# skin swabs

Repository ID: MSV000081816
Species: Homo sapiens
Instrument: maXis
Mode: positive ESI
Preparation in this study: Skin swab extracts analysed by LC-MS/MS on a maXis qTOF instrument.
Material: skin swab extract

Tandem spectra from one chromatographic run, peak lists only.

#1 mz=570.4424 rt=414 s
85.0642,3.71%
89.0571,11.84%
101.0991,3.35%
133.0865,53.74%
157.1316,4.38%
177.1130,27.30%
178.1150,8.09%
221.1353,4.60%
227.1959,5.41%
265.1667,5.23%
309.1901,3.89%
369.2502,4.78%
371.1883,5.99%
371.2299,100.00%
372.2348,28.56%
373.2390,3.80%
385.1685,3.40%
473.2189,6.03%
487.3587,3.67%
540.3370,5.23%
553.4405,11.00%
554.4295,4.47%

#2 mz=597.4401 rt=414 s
89.0595,15.19%
97.0781,4.23%
117.0897,5.97%
133.0863,10.89%
137.0796,5.97%
165.1130,6.20%
177.1091,21.50%
177.1355,5.33%
202.9804,3.71%
223.1380,3.77%
233.2120,4.23%
259.2475,4.29%
277.2068,3.65%
297.1614,4.75%
367.2299,3.82%
371.2414,6.67%
415.2533,100.00%
416.2594,24.62%
442.2202,4.35%
516.3935,7.59%
594.3911,3.71%
595.3600,4.69%

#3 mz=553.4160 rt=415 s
89.0596,9.07%
107.0692,3.99%
133.0871,20.87%
134.0855,4.15%
177.1130,16.08%
219.1287,4.38%
229.2133,3.87%
239.1246,3.74%
283.1701,4.03%
298.3570,3.58%
299.3495,3.55%
309.1871,3.39%
327.2022,7.32%
371.1577,2.92%
371.2275,98.39%
372.2275,23.22%
373.2391,3.93%
374.2318,2.92%
471.3630,5.39%
550.6257,100.00%
551.5621,2.79%
551.6299,77.44%

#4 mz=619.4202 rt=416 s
128.9103,70.60%
147.0996,59.67%
173.1164,60.51%
203.0187,60.51%
229.1178,65.54%
234.1098,71.44%
248.9200,62.19%
255.1474,63.86%
273.2597,58.00%
282.0948,61.35%
295.1335,68.89%
307.2228,63.86%
341.1746,66.37%
351.9612,60.51%
353.2218,58.84%
395.9680,94.14%
403.2330,58.84%
412.0143,65.54%
478.0004,83.21%
536.2822,61.35%
540.0020,100.00%
617.3245,60.51%

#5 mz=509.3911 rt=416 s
87.0447,4.00%
97.1027,4.53%
133.0856,25.34%
141.1302,3.83%
164.1045,4.44%
177.1117,22.99%
177.1399,4.57%
221.1393,3.88%
227.1995,5.14%
265.1799,4.05%
283.1776,6.53%
299.1736,4.18%
309.1932,7.62%
327.1547,3.66%
327.2020,100.00%
328.2014,13.10%
328.2315,3.83%
329.2169,5.96%
427.3322,3.35%
507.0903,3.70%
507.3318,6.53%
509.3981,6.01%

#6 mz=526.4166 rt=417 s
89.0644,15.60%
101.0572,6.88%
111.1187,6.88%
117.0891,5.71%
133.0868,31.86%
177.1167,18.46%
221.1167,5.86%
221.1409,12.16%
227.1981,8.50%
296.9577,9.30%
327.1602,6.08%
327.2016,100.00%
328.2035,12.45%
330.2132,6.30%
331.2872,6.23%
492.8463,6.01%
509.4163,10.18%
510.4084,16.63%
515.8675,7.54%
523.3113,8.79%
524.5796,6.67%
524.8427,8.20%

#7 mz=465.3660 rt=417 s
89.0599,10.12%
119.0828,2.75%
133.0896,13.70%
147.0647,4.28%
175.1007,2.90%
177.1134,3.65%
179.0725,3.01%
183.2171,3.65%
199.0908,3.09%
213.1041,3.42%
229.2144,2.83%
237.1924,4.80%
239.1485,5.13%
243.1882,3.31%
257.2468,3.35%
265.1692,3.27%
283.1730,100.00%
284.1816,11.79%
344.8034,3.27%
359.1983,2.98%
360.3187,2.94%
411.3080,3.24%

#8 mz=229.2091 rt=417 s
85.1011,87.20%
89.0587,59.64%
108.0427,64.22%
145.9377,55.99%
193.2000,100.00%

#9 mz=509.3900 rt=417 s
89.0595,65.82%
129.1265,16.80%
133.0870,38.43%
145.1202,34.18%
177.1107,26.64%
192.1420,17.37%
199.1649,12.94%
208.0902,18.15%
228.1206,26.25%
258.0642,16.99%
283.1683,15.83%
327.1976,100.00%
328.2056,22.78%
329.1979,17.19%
355.1995,17.57%
393.2764,14.09%
407.2478,12.55%
431.1010,20.65%
490.3427,18.92%
490.4226,15.83%
506.3230,12.74%
507.2828,13.32%

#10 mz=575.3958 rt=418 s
228.2128,55.89%
273.1219,27.94%
283.1722,42.66%
291.2253,55.16%
295.1386,83.83%
312.7433,52.94%
338.1400,51.49%
361.2083,41.19%
366.2422,24.28%
375.2307,47.78%
385.1781,31.61%
393.2067,32.36%
399.9926,38.25%
406.2404,25.75%
461.3220,69.11%
493.4119,61.78%
534.2662,27.94%
535.2662,35.30%
566.3395,58.83%
573.3580,61.05%
573.3954,100.00%
573.4700,72.83%

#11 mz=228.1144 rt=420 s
89.0618,83.18%
117.0933,100.00%
121.0987,62.17%
142.9639,59.64%
180.9639,52.92%

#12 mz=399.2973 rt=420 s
168.1528,100.00%
231.0761,60.96%
262.0817,66.95%
279.0942,86.97%
281.2480,26.98%
296.2927,79.98%
310.2305,40.98%
317.2145,67.99%
319.2282,34.99%
336.2067,66.95%
340.0197,63.98%
345.3674,31.99%
352.3170,47.97%
355.2021,25.99%
358.1434,54.96%
359.3015,35.98%
375.1592,40.98%
381.2436,35.98%
389.2562,57.98%
397.1952,37.98%
397.2320,20.99%

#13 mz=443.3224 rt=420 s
107.0834,39.36%
109.1004,41.22%
136.0770,43.04%
203.1874,47.68%
205.0298,36.12%
208.0288,43.50%
220.9904,38.44%
273.0967,57.42%
283.1015,36.58%
290.0348,38.90%
330.1075,49.54%
333.0959,37.04%
339.1361,50.46%
343.1189,44.90%
344.1180,36.58%
358.1420,39.83%
359.1522,50.93%
376.3124,37.97%
385.1386,48.14%
418.1816,85.15%
420.1767,100.00%
423.3138,38.44%

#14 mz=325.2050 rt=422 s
81.0685,87.38%
109.1004,37.74%
127.1108,74.08%
186.2126,45.45%
250.8123,39.84%
262.2614,32.85%
267.1568,46.85%
283.1279,36.34%
299.1231,49.64%
307.2660,100.00%
323.3353,35.64%

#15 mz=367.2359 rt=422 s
126.9688,13.92%
158.9925,14.84%
186.9925,10.04%
197.1536,20.09%
199.0305,15.30%
227.1449,12.78%
277.2153,17.81%
299.1364,21.68%
302.1424,37.67%
303.1220,18.03%
303.1441,11.64%
303.1778,17.35%
319.1438,16.67%
324.1873,16.21%
325.2094,100.00%
326.2232,15.52%
326.3788,13.24%
328.2259,11.64%
328.3216,17.35%
333.2564,11.42%
344.1502,11.19%
365.2797,21.00%

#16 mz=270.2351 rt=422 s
89.0589,4.74%
95.0851,2.70%
97.0910,2.70%
103.0798,2.98%
137.1288,2.74%
138.1328,3.07%
177.1688,2.82%
209.1854,2.00%
211.1665,2.57%
211.2037,19.49%
211.2479,4.05%
212.2069,6.74%
213.2138,3.02%
227.1738,2.25%
229.2150,100.00%
230.2171,10.05%
231.9337,2.49%
247.2296,7.35%
254.1408,2.33%
264.9161,3.59%
268.2712,2.57%
270.2386,13.82%

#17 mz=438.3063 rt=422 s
95.0925,27.61%
149.1273,24.22%
163.1092,29.58%
177.1280,24.50%
203.1748,34.63%
206.1657,28.44%
219.1746,89.28%
227.0535,23.66%
231.1769,51.52%
239.1842,25.62%
246.1938,27.32%
253.2014,30.41%
276.8199,27.87%
285.1698,29.58%
307.2227,23.66%
406.3461,27.87%
409.3412,77.70%
416.1882,37.45%
417.1956,60.25%
419.3947,26.19%
421.3190,39.14%
421.3475,100.00%

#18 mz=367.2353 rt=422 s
133.0842,50.00%
149.0913,74.98%
192.0968,75.84%
207.0637,62.92%
210.1692,54.29%
226.2281,70.69%
286.1357,52.58%
303.1417,34.48%
325.2091,98.28%
325.2421,76.70%
326.2058,43.09%
327.1902,48.28%
327.2350,100.00%
327.8001,37.06%
334.2887,38.80%
351.2661,38.80%
365.2553,48.28%

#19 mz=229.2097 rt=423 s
85.1025,63.92%
89.0614,100.00%
118.9342,62.43%
159.1238,28.57%
211.2201,82.75%
212.2088,63.92%

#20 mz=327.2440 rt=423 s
109.0989,46.94%
127.1099,100.00%
128.0654,7.82%
179.1800,8.37%
221.2211,12.07%
246.1452,8.50%
284.0269,6.58%
286.2731,6.58%
325.2744,9.19%

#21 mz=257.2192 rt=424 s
95.0138,100.00%
109.1011,66.13%
133.0985,76.27%
161.1323,58.48%
175.1705,52.53%
191.9653,51.71%
233.8997,44.93%

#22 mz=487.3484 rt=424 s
111.1144,47.01%
115.0933,39.89%
121.0631,64.91%
162.0442,52.37%
188.1057,58.35%
201.1350,32.75%
222.1507,70.83%
223.1759,45.84%
228.1475,45.23%
266.0671,33.92%
320.2027,54.77%
361.3235,50.00%
380.2155,47.01%
408.8131,32.75%
414.2940,67.25%
442.8683,45.84%
462.1909,31.55%
466.3481,34.53%
467.1509,58.35%
480.2223,36.91%
485.1228,100.00%
485.3302,33.33%

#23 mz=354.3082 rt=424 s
77.0089,20.95%
95.0156,11.94%
99.0607,9.88%
111.0862,15.49%
117.0688,13.87%
129.0707,10.33%
131.0882,13.57%
141.0942,11.21%
147.0827,10.17%
196.9742,12.10%
227.1052,10.47%
228.1204,17.85%
296.2880,18.14%
297.1999,12.24%
303.2704,9.74%
313.3021,27.59%
314.9835,9.59%
318.0759,11.65%
330.8817,9.29%
331.2990,100.00%
332.2992,17.26%
349.3148,10.03%

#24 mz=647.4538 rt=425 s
87.0414,56.42%
101.0562,72.95%
103.0747,66.20%
129.0485,53.40%
131.0806,57.91%
133.0809,79.75%
177.0761,56.42%
191.1342,100.00%
221.1302,49.63%
248.1771,63.92%
300.2050,46.65%
347.2529,49.63%
365.3317,47.39%
367.2013,65.46%
370.2785,51.16%
419.3508,44.39%
536.3187,61.69%
568.9766,51.16%
605.8932,66.95%
611.3096,42.13%
612.5082,53.40%
644.4142,45.88%

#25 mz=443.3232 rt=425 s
83.0219,56.02%
109.1031,92.23%
145.1277,100.00%
203.1749,63.79%
217.1970,60.32%
228.1217,62.03%
230.8996,59.44%
257.9480,69.80%
288.1784,54.30%
317.1245,52.55%
321.8656,53.43%
336.6804,55.14%
342.1168,54.30%
347.3237,92.23%
359.1526,62.91%
364.3230,55.14%
393.2131,89.64%
407.1344,53.43%
407.3278,58.61%
423.3222,90.48%
425.3389,85.30%
428.3086,53.43%

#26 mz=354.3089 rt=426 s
95.0838,10.12%
99.0606,9.92%
111.1143,4.47%
113.0771,9.08%
117.0708,8.37%
129.0738,7.40%
131.0844,5.64%
132.0914,4.80%
133.0831,5.77%
147.0841,6.29%
148.0908,5.84%
163.1108,4.73%
181.1595,5.06%
223.1837,7.66%
246.2332,5.64%
269.0038,5.32%
297.1723,6.75%
313.2898,24.13%
314.2995,4.67%
331.3040,100.00%
332.3033,18.94%
333.2961,6.75%

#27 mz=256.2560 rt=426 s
88.0703,44.05%
161.1306,77.92%
175.1430,100.00%
208.9378,41.24%
213.2396,47.46%
215.1113,29.93%
226.8640,39.54%
251.0353,53.08%

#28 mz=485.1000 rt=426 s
87.0411,34.12%
101.0586,19.29%
133.0890,24.47%
155.0966,21.41%
161.0990,29.16%
173.1206,17.41%
188.1292,28.00%
190.1170,23.77%
201.1635,18.82%
214.1259,19.77%
243.1515,17.17%
261.1486,20.71%
266.0581,25.41%
281.2566,21.17%
293.2250,14.35%
297.0794,16.94%
299.0549,19.53%
373.2223,16.94%
482.3124,60.94%
482.8113,100.00%
483.3278,19.53%
483.3939,16.23%

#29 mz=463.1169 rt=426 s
99.0509,18.77%
207.0317,31.23%
223.0627,25.68%
224.0713,33.40%
224.0915,20.15%
225.0420,23.91%
227.0399,28.05%
227.1982,18.38%
266.9986,21.14%
281.0521,100.00%
282.0548,33.01%
297.0827,20.75%
298.0906,33.59%
299.0662,41.11%
300.0593,19.57%
339.1171,20.15%
362.2386,21.14%
426.3502,17.59%
444.3490,20.15%
460.2988,44.65%
460.7926,61.08%
461.2864,87.55%

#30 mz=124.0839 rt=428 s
123.0906,22.09%
124.0297,10.46%
124.0888,100.00%

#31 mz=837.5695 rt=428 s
190.9241,8.37%
231.1219,7.54%
292.2322,7.18%
351.2114,7.18%
411.3749,7.77%
417.2328,8.50%
610.3355,8.37%
621.3721,9.21%
625.3331,8.25%
635.1040,8.25%
645.1531,7.77%
649.4151,11.24%
660.1118,6.82%
699.3229,9.33%
754.3809,11.24%
790.4592,10.65%
795.5549,7.42%
810.3017,15.79%
810.4088,7.66%
833.9157,6.94%
834.6389,17.35%
835.5759,100.00%

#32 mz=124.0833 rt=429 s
123.0447,7.31%
123.0786,11.46%
124.0482,9.17%
124.0868,100.00%

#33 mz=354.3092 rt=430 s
125.0781,15.81%
131.0965,15.32%
141.0026,17.30%
142.0708,11.20%
152.0826,11.20%
153.0262,13.51%
168.9934,14.17%
211.0745,12.19%
229.1200,11.53%
276.0143,11.20%
295.2843,12.52%
311.1540,16.64%
313.2943,55.52%
314.2896,15.98%
329.1619,30.97%
331.1561,28.17%
331.3043,100.00%
332.3018,52.56%
332.3579,14.67%
336.3022,14.99%
338.3528,12.68%
349.3206,19.93%

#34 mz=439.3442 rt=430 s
102.0615,36.09%
109.1010,30.33%
119.0847,40.57%
125.0746,25.00%
125.1011,46.32%
138.1369,28.28%
161.1285,39.35%
177.1095,32.38%
191.1781,100.00%
203.1248,27.47%
204.1823,63.97%
220.0508,40.57%
243.2117,26.65%
247.1759,30.33%
267.2070,43.45%
326.9672,26.65%
351.1403,31.57%
355.8752,38.12%
399.3188,27.05%
421.3440,38.12%
423.3487,26.23%
437.3031,43.03%

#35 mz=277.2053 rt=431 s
204.0923,100.00%
209.1410,22.59%

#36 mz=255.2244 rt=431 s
97.0630,15.94%
109.0999,11.66%
121.1037,10.14%
125.0982,12.90%
135.1152,14.61%
139.1104,16.36%
143.1117,7.05%
149.1301,10.37%
153.1268,8.29%
157.1209,6.87%
163.1486,16.82%
167.1408,15.44%
171.1357,9.72%
177.1618,6.77%
181.1590,9.72%
185.1541,9.22%
199.1723,9.81%
213.1882,5.99%
219.2105,49.07%
220.2124,10.60%
237.2211,100.00%
238.2269,15.81%

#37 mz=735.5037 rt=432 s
87.0422,20.35%
174.1637,20.06%
175.1134,27.80%
217.1800,24.65%
228.1356,30.09%
233.1964,30.94%
287.2132,20.35%
290.2097,20.91%
331.1700,23.78%
350.1620,19.77%
355.2406,21.20%
395.1756,20.64%
541.8292,22.63%
580.9277,34.67%
616.4507,28.07%
654.8653,22.07%
677.4816,100.00%
698.8995,22.63%
732.4319,29.23%
732.5732,24.65%
733.5430,41.27%
733.6080,20.06%

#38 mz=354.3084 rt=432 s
77.0041,9.69%
97.0491,11.46%
99.0618,9.83%
100.0637,5.73%
101.0482,16.65%
129.0742,16.51%
131.0867,11.60%
147.0822,7.51%
179.1814,5.59%
227.1443,6.55%
246.2230,7.51%
267.2403,9.96%
311.3486,8.05%
313.1465,6.55%
313.2884,15.42%
314.1402,6.41%
314.2916,9.28%
331.1654,7.51%
331.3025,100.00%
332.3064,21.16%
333.3044,18.01%
349.3299,14.47%

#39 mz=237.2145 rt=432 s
111.1156,70.64%
137.1344,77.73%
154.9335,57.93%
195.1138,39.67%
219.2057,100.00%

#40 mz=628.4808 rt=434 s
89.0597,13.55%
133.0850,32.86%
134.0890,7.79%
167.0943,8.72%
177.1095,37.92%
185.1886,8.21%
203.0776,9.15%
293.1767,9.48%
317.1964,7.87%
335.1375,7.71%
343.2055,7.71%
353.2633,13.80%
371.2336,12.19%
415.2540,100.00%
416.2575,16.17%
417.2584,13.29%
501.3793,37.92%
502.3733,10.49%
546.4122,23.54%
611.4720,40.21%
612.4804,9.65%
626.4196,8.80%

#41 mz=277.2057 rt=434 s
95.0843,63.16%
166.0876,100.00%
171.1050,25.73%
192.8714,34.53%
218.1087,48.54%
237.1207,30.42%
237.2198,46.23%
253.9959,30.42%
271.8705,28.09%
275.2827,51.46%

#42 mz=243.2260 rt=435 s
81.0682,17.49%
83.0829,30.79%
85.0992,25.19%
95.0818,24.83%
97.0638,42.31%
97.1044,45.82%
101.0563,26.24%
109.0996,100.00%
117.0863,29.04%
125.0990,61.57%
135.1191,13.64%
139.1117,82.19%
158.1180,24.83%
166.0710,27.99%
186.1105,22.74%
187.1686,21.69%
191.1784,23.78%
198.1042,25.88%
205.1969,12.94%
214.1787,22.40%
223.1997,7.00%
241.2065,24.12%

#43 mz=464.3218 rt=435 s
89.0591,66.42%
115.0782,100.00%
155.1060,64.94%
163.0945,51.81%
207.0311,45.23%
207.1219,54.73%
208.0905,32.84%
225.0419,64.94%
236.1857,58.40%
265.1783,59.84%
291.2426,43.79%
297.0998,42.30%
298.0399,43.05%
318.0968,48.15%
331.2360,36.48%
351.2099,37.94%
382.1072,48.15%
413.2574,59.84%
423.2070,54.73%
426.3692,35.76%
429.0828,37.94%
461.3268,56.17%

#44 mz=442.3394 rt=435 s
103.0755,18.84%
105.0757,14.45%
125.0799,11.61%
187.1473,11.76%
188.1287,100.00%
206.1354,13.17%
209.0796,13.17%
237.1659,15.87%
247.1720,20.68%
262.0459,16.15%
279.0503,12.32%
279.0875,11.33%
311.1219,22.24%
359.1483,19.54%
384.2546,12.32%
418.1971,12.32%
423.1929,14.73%
423.3174,11.90%
423.3687,18.41%
439.3264,11.76%
440.3391,11.47%
442.3449,33.72%

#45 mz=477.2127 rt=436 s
89.0571,9.54%
111.1162,16.03%
112.1175,10.62%
119.0848,15.53%
177.1620,10.82%
178.0895,10.13%
203.1748,15.93%
205.1478,16.52%
217.1966,9.73%
243.0514,9.05%
249.1884,19.77%
251.1927,10.13%
259.2420,21.43%
279.0628,100.00%
280.0720,15.44%
283.1768,41.69%
389.1668,19.77%
430.3621,9.44%
439.3621,20.15%
451.1803,11.11%
457.3719,63.41%
458.3676,34.80%

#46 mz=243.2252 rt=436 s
89.0637,74.50%
101.0670,21.39%
103.0754,39.32%
153.1259,82.08%
191.0166,59.34%
195.1806,42.78%
203.1803,28.98%
214.1054,24.14%
223.2059,100.00%

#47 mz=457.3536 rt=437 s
91.0519,10.06%
112.1214,3.80%
123.1163,2.53%
133.0858,4.71%
139.1486,2.69%
159.1119,2.51%
175.1517,2.57%
181.1226,2.29%
183.1280,2.47%
189.1643,4.84%
191.1800,3.16%
201.1643,2.47%
209.1955,2.33%
221.1527,4.02%
235.1703,4.25%
249.1912,2.33%
310.3138,5.70%
315.2681,2.27%
422.3474,2.55%
439.3608,9.92%
440.3633,3.43%
457.3487,100.00%

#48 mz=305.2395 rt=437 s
95.0849,12.40%
107.0881,5.23%
122.1057,4.70%
133.1015,4.49%
135.1181,4.86%
137.1324,5.40%
149.1319,9.89%
151.1460,4.90%
161.1320,4.86%
163.1546,6.55%
175.1475,6.76%
177.1616,9.02%
181.1222,5.77%
201.1665,5.65%
203.1812,8.69%
221.1492,6.18%
245.2256,5.19%
259.2419,100.00%
260.2433,15.49%
270.2357,5.23%
287.2352,13.88%
288.2381,4.57%

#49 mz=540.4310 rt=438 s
87.0809,45.46%
89.0559,37.28%
133.0855,40.46%
171.1819,66.83%
191.1320,32.27%
265.1921,35.92%
279.1975,34.56%
309.1172,32.27%
321.2598,31.81%
327.2030,100.00%
328.1907,38.64%
382.2954,33.63%
431.2657,39.10%
449.3652,32.74%
455.2789,32.27%
457.3698,54.54%
459.2455,39.99%
461.2695,58.18%
467.3380,31.81%
481.4060,46.36%
523.4269,41.82%
538.6216,35.45%

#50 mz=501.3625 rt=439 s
81.0303,44.58%
121.0918,33.73%
133.0858,38.38%
145.1210,31.79%
173.1056,31.40%
173.1312,29.85%
175.1327,32.18%
177.0980,25.19%
183.1142,35.28%
221.1394,27.53%
328.2296,28.69%
337.1216,23.65%
363.2424,25.58%
369.2969,24.04%
375.1765,56.20%
417.1986,26.36%
462.1505,37.60%
462.1996,22.48%
465.3262,22.48%
487.3061,23.26%
499.3004,100.00%
499.8061,27.14%

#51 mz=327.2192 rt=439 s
244.8802,31.94%
267.1441,100.00%
281.2736,45.34%
325.6668,90.69%

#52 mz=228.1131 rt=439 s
110.8493,12.65%
128.9537,100.00%
145.9506,79.34%
158.9714,78.17%
163.9634,60.92%
186.9514,81.61%
200.9880,20.70%

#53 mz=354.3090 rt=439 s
97.0443,9.62%
99.0636,15.57%
110.0785,11.64%
113.0783,9.87%
131.0866,10.51%
141.1652,6.96%
203.1834,9.11%
219.1341,9.49%
222.9756,8.10%
225.1819,9.62%
251.2860,10.51%
269.2509,7.85%
285.1155,9.37%
289.2145,6.58%
295.2764,14.56%
296.2575,8.48%
313.2928,24.68%
319.1906,7.85%
331.2995,100.00%
332.3119,29.63%
333.3040,7.47%
349.3205,17.08%

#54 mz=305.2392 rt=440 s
93.0691,2.91%
107.0865,4.39%
109.1012,7.53%
125.1329,7.28%
135.1159,3.55%
137.1307,3.34%
149.1310,9.47%
152.1512,2.66%
163.1488,3.86%
175.1447,5.78%
177.1631,7.87%
181.1192,4.52%
189.1618,3.12%
203.1820,5.92%
209.1552,4.86%
249.1808,3.12%
259.2420,100.00%
260.2449,20.24%
269.2273,6.81%
287.2359,14.72%
288.2362,5.55%
303.2274,3.27%

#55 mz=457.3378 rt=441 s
135.1122,44.99%
136.1199,34.52%
137.1006,41.05%
147.1165,35.38%
148.1031,34.52%
160.1207,34.52%
167.1430,44.12%
177.1679,42.81%
187.1465,43.26%
189.1637,67.24%
191.1255,33.62%
191.1823,41.05%
203.1787,100.00%
223.1673,55.46%
273.0943,37.14%
340.2227,34.93%
361.3352,37.14%
439.3616,80.79%
440.3567,58.08%
441.3867,36.25%
455.2855,38.01%
455.3102,38.42%

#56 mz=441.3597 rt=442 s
163.0869,34.20%
174.9893,46.71%
181.1338,32.72%
184.1247,40.46%
188.1232,34.20%
191.1810,43.02%
203.1792,55.91%
205.1962,65.45%
209.1291,33.09%
228.1244,33.83%
231.2072,51.11%
236.1664,42.28%
254.8212,34.92%
315.1624,51.85%
344.1323,47.45%
357.1437,76.49%
359.1603,33.09%
400.1902,41.94%
418.1988,100.00%
420.2009,54.80%
439.3125,57.02%
439.3647,90.87%

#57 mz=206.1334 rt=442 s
76.0737,69.54%
102.0530,45.64%
103.0809,90.58%
165.1245,41.31%
170.1123,100.00%
179.0525,41.31%
188.1246,57.21%
188.1421,50.73%

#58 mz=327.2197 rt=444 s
235.1712,74.77%
307.0838,53.77%
325.2063,45.38%
325.2797,100.00%
325.3282,35.28%

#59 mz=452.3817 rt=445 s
109.0757,5.07%
129.0951,6.19%
133.0860,5.28%
135.1146,4.79%
183.1302,4.71%
195.1235,4.57%
239.1475,30.40%
240.1467,5.21%
285.2769,9.92%
329.3130,6.48%
339.2631,6.12%
341.2402,6.05%
345.2475,6.05%
391.2855,4.64%
391.3355,16.11%
410.1800,5.77%
411.2397,5.56%
435.2706,9.71%
435.3682,100.00%
436.3690,32.86%
437.3719,8.23%
450.4186,5.14%

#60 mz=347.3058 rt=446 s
89.0591,15.41%
95.0865,4.25%
127.1481,4.92%
133.0870,8.15%
133.1249,2.64%
135.1159,5.40%
137.1330,2.96%
151.0961,35.57%
161.1306,2.98%
163.1480,11.79%
177.1637,13.12%
178.1685,2.68%
181.1214,2.80%
189.1623,8.28%
217.1962,2.56%
241.2521,2.78%
259.2420,49.34%
260.2421,10.42%
285.2843,2.60%
287.2401,5.20%
305.2482,100.00%
306.2508,24.29%

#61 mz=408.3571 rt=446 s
98.9837,14.56%
105.0712,10.32%
111.0787,15.78%
148.0430,7.43%
151.0961,30.81%
173.1374,13.81%
177.1078,11.23%
187.0542,8.50%
207.1744,14.56%
210.1794,5.62%
231.2109,11.08%
297.2607,7.14%
321.1717,10.77%
327.2308,7.43%
328.2458,7.74%
347.3130,43.85%
348.3175,17.15%
391.0150,9.41%
391.3387,100.00%
392.3340,7.28%
406.2027,15.48%
406.2572,8.95%

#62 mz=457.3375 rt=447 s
109.1015,26.87%
119.0872,31.02%
147.1195,49.37%
161.1322,18.92%
163.1483,57.63%
175.1566,29.16%
177.1628,46.09%
187.1420,35.13%
189.1658,22.34%
201.1611,27.74%
203.1789,97.17%
204.1806,26.31%
205.1601,88.36%
235.1649,19.63%
247.1645,26.74%
353.2455,18.07%
409.3469,61.46%
410.3608,26.74%
437.3379,100.00%
438.3426,30.15%
439.3539,20.06%
455.3490,72.10%

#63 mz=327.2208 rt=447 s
99.0603,5.52%
238.2273,7.43%
241.0355,7.03%
259.2422,7.53%
264.2348,7.03%
273.1469,8.53%
284.1193,7.43%
307.2202,5.72%
325.2712,100.00%
